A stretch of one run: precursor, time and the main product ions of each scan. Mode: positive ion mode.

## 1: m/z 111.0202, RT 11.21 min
> 97.008 100
> 88.006 72
> 106.016 33
> 87.006 20
> 100.005 19
> 76.939 15
> 109.018 14
> 105.019 7

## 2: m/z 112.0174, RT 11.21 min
> 97.009 100
> 109.018 52
> 106.015 52
> 100.012 45
> 88.006 35
> 89.003 26
> 98.005 23
> 101.008 16
> 88.984 16
> 78.999 14
> 90.004 14
> 96.904 13
> 107.015 12
> 94.000 9
> 95.057 8

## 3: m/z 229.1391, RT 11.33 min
> 229.138 100
> 186.981 21
> 163.965 18
> 172.088 11
> 121.969 10
> 210.198 9
> 181.974 9
> 187.078 9
> 145.950 8
> 162.987 8
> 91.979 7
> 204.985 7
> 161.016 6
> 211.129 6
> 190.082 5

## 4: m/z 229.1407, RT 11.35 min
> 229.141 100
> 163.967 19
> 184.888 16
> 186.978 11
> 193.880 10
> 165.962 9
> 142.992 8
> 182.894 8
> 149.094 7
> 90.977 6
> 145.958 5
> 138.971 5
> 189.114 5

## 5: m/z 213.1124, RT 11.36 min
> 213.113 100
> 130.088 12
> 130.061 10
> 170.195 9

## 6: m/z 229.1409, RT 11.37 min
> 229.141 100
> 189.109 14
> 146.003 9
> 149.070 9
> 148.086 8
> 118.979 7
> 163.965 6
> 168.027 6
> 169.076 5

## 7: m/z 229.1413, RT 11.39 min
> 229.140 100
> 184.886 13
> 119.983 10
> 158.964 10
> 129.971 8
> 145.951 7
> 163.955 7
> 190.098 7
> 200.087 6
> 189.113 5
> 149.072 4

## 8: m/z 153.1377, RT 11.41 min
> 153.136 100
> 118.971 9
> 135.030 6
> 135.087 3

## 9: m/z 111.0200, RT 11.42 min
> 109.016 100
> 97.010 80
> 106.014 67
> 88.005 47
> 100.014 26
> 89.003 24
> 92.048 19
> 98.006 19
> 78.997 12

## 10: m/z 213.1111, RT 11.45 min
> 213.110 100
> 198.099 18
> 152.939 11
> 190.965 11
> 185.105 10
> 130.082 9
> 155.021 8
> 85.054 8
> 100.072 6
> 127.028 5

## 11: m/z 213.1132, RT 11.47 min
> 213.112 100
> 173.092 22
> 170.919 7
> 175.084 7
> 154.047 7
> 201.979 7
> 172.060 6
> 182.981 6
> 130.085 5

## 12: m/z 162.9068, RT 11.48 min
> 162.906 100
> 135.968 16
> 117.979 11
> 130.021 8
> 148.074 7
> 107.062 7

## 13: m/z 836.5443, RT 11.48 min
> 651.533 100
> 184.072 79
> 652.535 70
> 207.997 65
> 834.528 59
> 836.552 59
> 834.596 53
> 653.542 46
> 655.563 29
> 577.522 24
> 575.498 24
> 747.486 23
> 341.303 19
> 654.558 17
> 656.566 12
> 463.215 11
> 653.633 11
> 267.266 10
> 86.098 9
> 650.523 9
> 776.576 9
> 262.051 9

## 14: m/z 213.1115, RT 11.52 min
> 213.113 100
> 198.087 17
> 173.092 12
> 128.109 12
> 130.083 12
> 196.082 12
> 144.027 11
> 170.193 6

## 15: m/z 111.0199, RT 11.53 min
> 106.014 100
> 97.010 68
> 88.004 43
> 109.017 42
> 98.006 11
> 99.012 11
> 111.020 10
> 87.006 9
> 107.856 8
> 97.064 7
> 100.011 7
> 109.069 7
> 100.950 6
> 107.902 4

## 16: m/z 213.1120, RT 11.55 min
> 213.113 100
> 127.032 6
> 146.085 6

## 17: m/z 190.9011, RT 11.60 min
> 190.899 100
> 104.011 56
> 163.120 54
> 174.953 49
> 168.965 41
> 167.961 39
> 150.099 37

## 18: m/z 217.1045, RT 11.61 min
> 217.104 100
> 158.072 8
> 174.955 8
> 125.095 7
> 90.952 6
> 80.947 5
> 119.975 5
> 202.099 5

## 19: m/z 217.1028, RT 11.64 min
> 217.102 100
> 90.975 13
> 153.942 10
> 150.127 9
> 80.942 8
> 90.960 6
> 144.983 6
> 174.927 6
> 174.954 6
> 191.076 6
> 150.933 5

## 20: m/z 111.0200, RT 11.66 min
> 97.010 100
> 106.015 32
> 88.004 15
> 109.019 10
> 79.000 8
> 99.894 5

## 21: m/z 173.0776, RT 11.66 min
> 173.078 100
> 130.060 28
> 130.140 11
> 163.070 11
> 149.020 8
> 114.072 7

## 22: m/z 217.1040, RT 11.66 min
> 217.103 100
> 146.028 13
> 134.078 11
> 137.102 9
> 201.073 9
> 74.937 9
> 176.118 8
> 148.930 7
> 153.933 7
> 175.031 7
> 80.938 7

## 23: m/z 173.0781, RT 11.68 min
> 173.078 100
> 130.060 26
> 140.030 4

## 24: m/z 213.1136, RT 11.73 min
> 199.105 100
> 130.082 82
> 120.909 62
> 187.079 56

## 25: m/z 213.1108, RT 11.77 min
> 213.113 100
> 130.081 13
> 172.077 12
> 173.093 11
> 187.125 9
> 192.971 8
> 167.056 7

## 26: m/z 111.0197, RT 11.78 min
> 97.010 100
> 88.002 60
> 100.014 49
> 109.024 21
> 98.009 15
> 100.001 14
> 106.012 13
> 107.012 12

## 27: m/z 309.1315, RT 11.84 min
> 309.130 100
> 80.948 22
> 189.873 13
> 193.101 12
> 188.049 10
> 226.955 10
> 274.093 9
> 214.134 9
> 265.104 8
> 242.063 8
> 263.990 8
> 122.066 7
> 184.884 7
> 140.901 7
> 162.909 6
> 232.048 6

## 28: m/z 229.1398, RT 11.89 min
> 229.141 100
> 184.892 10
> 154.059 5
> 212.117 3
> 141.980 2
> 148.082 2
> 202.097 2
> 189.115 2
> 145.952 1

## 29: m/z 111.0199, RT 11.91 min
> 97.009 100
> 88.003 75
> 109.019 75
> 106.016 61
> 97.999 42
> 79.000 30
> 100.014 18

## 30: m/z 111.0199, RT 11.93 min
> 97.009 100
> 109.020 48
> 88.004 41
> 89.001 22
> 106.014 22
> 100.013 17
> 101.134 15
> 99.012 13
> 98.005 13
> 100.947 11
> 101.005 6

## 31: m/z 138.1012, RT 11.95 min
> 138.100 100
> 122.081 46
> 110.074 28

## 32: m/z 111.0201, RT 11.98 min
> 97.009 100
> 106.015 77
> 98.005 33
> 107.012 28
> 88.005 14
> 96.992 14
> 97.073 12
> 97.136 6
> 97.091 5
> 109.018 5

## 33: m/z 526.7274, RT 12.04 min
> 523.605 100
> 190.901 50
> 524.598 39
> 184.891 19
> 191.898 16
> 483.111 15
> 337.178 14
> 357.159 14
> 362.063 12
> 364.785 12
> 208.908 12
> 173.015 11
> 455.320 11
> 210.900 11
> 90.976 10
> 197.921 10
> 222.843 10
> 297.145 10
> 277.913 10
> 338.818 10
> 387.273 10
> 417.207 10

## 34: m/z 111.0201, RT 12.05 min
> 97.009 100
> 109.020 36
> 88.004 25
> 79.000 17
> 87.005 16
> 100.013 11
> 109.093 8

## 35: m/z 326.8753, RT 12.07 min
> 261.894 100
> 90.976 67
> 158.965 45
> 190.900 28
> 116.972 23
> 243.889 22
> 235.907 20
> 263.893 20
> 210.882 20
> 279.909 19
> 285.182 15
> 230.865 15
> 185.962 14
> 260.875 14
> 285.917 14
> 211.106 13
> 220.939 13
> 238.874 13
> 256.885 13
> 242.842 12
> 286.904 12
> 251.102 11

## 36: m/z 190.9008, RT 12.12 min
> 107.058 100
> 174.055 76
> 150.071 71
> 173.080 69
> 108.905 67
> 122.021 67
> 84.043 60
> 139.964 58
> 149.929 56
> 149.951 56
> 123.971 51
> 146.916 51
> 148.081 36
> 104.004 27

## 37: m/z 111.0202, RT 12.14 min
> 88.006 100
> 78.999 43
> 111.023 30
> 97.009 28
> 106.009 8

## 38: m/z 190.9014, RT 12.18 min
> 84.044 100
> 190.898 91
> 173.032 68
> 149.933 53
> 119.050 49
> 165.086 49

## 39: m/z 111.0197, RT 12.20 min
> 97.010 100
> 100.012 58
> 98.005 35
> 109.018 33
> 89.008 26
> 106.015 21
> 102.955 15
> 93.960 14
> 84.946 11
> 88.006 11
> 98.961 11
> 109.147 10

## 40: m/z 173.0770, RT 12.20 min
> 173.078 100
> 130.059 21
> 101.051 7
> 106.954 6
> 151.939 5

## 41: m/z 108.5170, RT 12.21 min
> 98.014 100
> 108.515 54
> 80.931 49

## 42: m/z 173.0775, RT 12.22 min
> 173.078 100
> 87.060 6
> 131.079 6
> 130.059 5
> 143.957 5
> 133.923 4

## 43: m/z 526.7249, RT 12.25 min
> 523.599 100
> 190.901 68
> 524.606 37
> 523.556 15
> 390.964 11
> 157.088 11
> 322.158 11
> 493.925 10
> 177.167 10
> 190.974 9
> 191.897 9
> 356.832 9
> 189.066 9
> 208.910 9
> 358.817 9
> 523.878 9
> 190.854 8
> 284.800 8
> 422.842 8
> 226.958 8
> 459.215 8
> 508.986 8

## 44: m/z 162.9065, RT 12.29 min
> 162.908 100
> 116.972 79
> 127.973 69
> 121.005 47
> 82.948 34
> 131.058 32
> 143.957 32
> 109.070 18

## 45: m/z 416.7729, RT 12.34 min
> 80.948 100
> 82.947 20
> 415.228 17
> 90.980 17
> 188.918 16
> 414.306 15
> 145.989 15
> 352.804 14
> 277.138 13
> 234.072 13
> 107.966 12
> 369.021 12
> 191.890 12
> 397.077 12
> 338.246 11
> 398.092 11
> 336.930 11
> 382.757 11
> 92.977 10
> 172.118 10
> 267.946 10
> 191.062 8

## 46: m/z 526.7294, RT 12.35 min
> 523.605 100
> 190.902 54
> 524.592 27
> 226.946 19
> 168.919 16
> 80.949 15
> 107.967 15
> 506.707 13
> 192.072 13
> 190.021 13
> 320.832 13
> 456.805 11
> 511.005 11
> 148.934 11
> 286.311 11
> 136.118 10
> 265.180 10
> 362.074 10
> 208.912 10
> 117.958 9
> 185.889 9
> 193.010 9

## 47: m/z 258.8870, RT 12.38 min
> 90.975 100
> 177.121 20
> 130.087 12
> 241.092 11
> 220.108 10
> 189.088 10
> 190.031 10
> 190.969 10
> 212.110 9
> 217.882 9
> 116.046 9
> 218.113 9
> 219.083 8
> 257.172 8
> 218.136 8
> 92.979 7
> 132.984 7
> 115.962 6
> 190.004 6
> 194.867 6
> 232.042 5

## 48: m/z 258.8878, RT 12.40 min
> 90.976 100
> 203.883 14
> 199.097 12
> 86.062 12
> 257.146 12
> 190.968 12
> 172.915 8
> 176.081 7
> 190.018 5

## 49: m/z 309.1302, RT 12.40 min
> 309.131 100
> 307.158 18
> 82.946 18
> 140.902 11
> 90.976 11
> 209.765 11
> 83.088 10
> 229.071 10
> 174.935 9
> 198.053 8
> 172.985 8
> 233.957 8
> 254.160 8
> 145.985 7
> 184.893 7
> 268.295 5

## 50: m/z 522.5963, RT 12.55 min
> 522.598 100
> 216.919 12
> 204.990 4
> 118.967 4
> 226.952 4
> 154.022 4
> 190.882 4
> 354.075 3
> 349.934 3
> 234.872 3
> 270.099 3
> 218.916 3
> 306.896 3
> 307.927 3
> 456.030 3
> 233.105 3
> 330.840 3
> 314.036 3
> 329.009 3
> 381.238 3
> 458.340 3
> 95.084 3

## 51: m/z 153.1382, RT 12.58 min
> 153.137 100
> 111.100 9
> 125.104 6
> 123.109 5

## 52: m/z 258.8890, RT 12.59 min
> 90.975 100
> 187.805 21
> 257.134 20
> 194.014 20
> 190.900 19
> 87.980 18
> 199.059 16
> 212.110 12
> 171.094 11
> 151.123 10
> 211.089 9
> 182.088 8
> 169.032 7
> 82.937 5

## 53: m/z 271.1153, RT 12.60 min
> 271.114 100
> 85.054 20
> 168.957 15
> 255.155 14
> 174.065 12
> 183.000 12
> 179.862 12
> 187.082 11
> 245.219 10
> 239.148 6

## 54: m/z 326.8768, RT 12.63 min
> 158.964 100
> 90.976 92
> 261.897 39
> 243.881 37
> 263.891 37
> 233.902 34
> 251.914 33
> 279.907 19
> 286.914 18
> 220.864 18
> 238.890 17
> 117.962 15
> 262.895 15
> 159.971 14
> 286.309 14
> 210.877 14
> 278.850 12
> 188.114 12
> 281.902 12
> 282.277 12
> 307.694 12
> 159.088 11

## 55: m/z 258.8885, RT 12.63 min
> 90.977 100
> 190.898 10
> 125.916 8
> 241.102 8
> 123.945 8
> 212.108 8
> 228.096 8
> 214.051 7
> 227.051 7
> 138.095 6
> 92.980 6
> 208.902 6
> 190.969 6
> 257.138 6
> 231.125 5
> 197.054 5

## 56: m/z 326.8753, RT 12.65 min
> 158.961 100
> 90.976 76
> 261.891 30
> 263.883 15
> 325.268 14
> 279.902 13
> 246.901 8
> 284.905 8
> 325.165 8
> 208.917 8
> 281.909 8
> 190.895 7
> 216.919 7
> 233.897 7
> 210.885 6
> 221.996 6
> 158.935 6
> 236.899 6
> 237.892 6
> 225.886 5
> 220.875 5
> 242.843 5

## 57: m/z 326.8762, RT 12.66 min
> 158.962 100
> 90.975 97
> 279.906 58
> 263.889 46
> 284.912 33
> 261.891 30
> 210.886 21
> 176.972 20
> 243.886 20
> 230.874 18
> 286.905 18
> 190.976 16
> 160.807 15
> 281.894 14
> 245.054 13
> 279.127 12
> 325.213 12
> 183.137 12
> 238.891 11
> 87.962 11
> 168.039 11
> 248.059 11

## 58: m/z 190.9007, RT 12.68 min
> 87.975 100
> 190.900 83
> 104.011 72
> 149.934 64
> 137.109 53
> 118.084 47
> 150.057 43
> 136.087 41
> 150.099 41
> 80.949 40
> 105.070 38
> 125.066 30

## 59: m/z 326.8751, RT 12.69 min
> 158.964 100
> 263.888 52
> 261.890 44
> 90.974 42
> 233.898 40
> 279.906 36
> 238.882 22
> 246.882 19
> 156.015 19
> 312.208 19
> 131.006 17
> 220.870 17
> 284.908 17
> 192.873 17
> 189.048 16
> 190.008 15
> 118.965 15
> 240.854 14
> 258.890 14
> 244.889 14
> 78.958 13
> 172.963 13

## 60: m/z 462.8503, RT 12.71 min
> 226.951 100
> 158.964 43
> 90.977 34
> 197.014 18
> 326.883 17
> 101.072 16
> 376.278 15
> 80.951 15
> 461.312 15
> 184.979 13
> 335.189 13
> 242.195 12
> 312.152 12
> 379.108 12
> 108.986 11
> 190.044 11
> 223.066 10
> 333.800 10
> 396.805 10
> 190.899 9
> 294.910 9
> 445.125 8

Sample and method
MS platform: maXis
Run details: run type: pooled QC
Dataset: CalTech murine model autism study
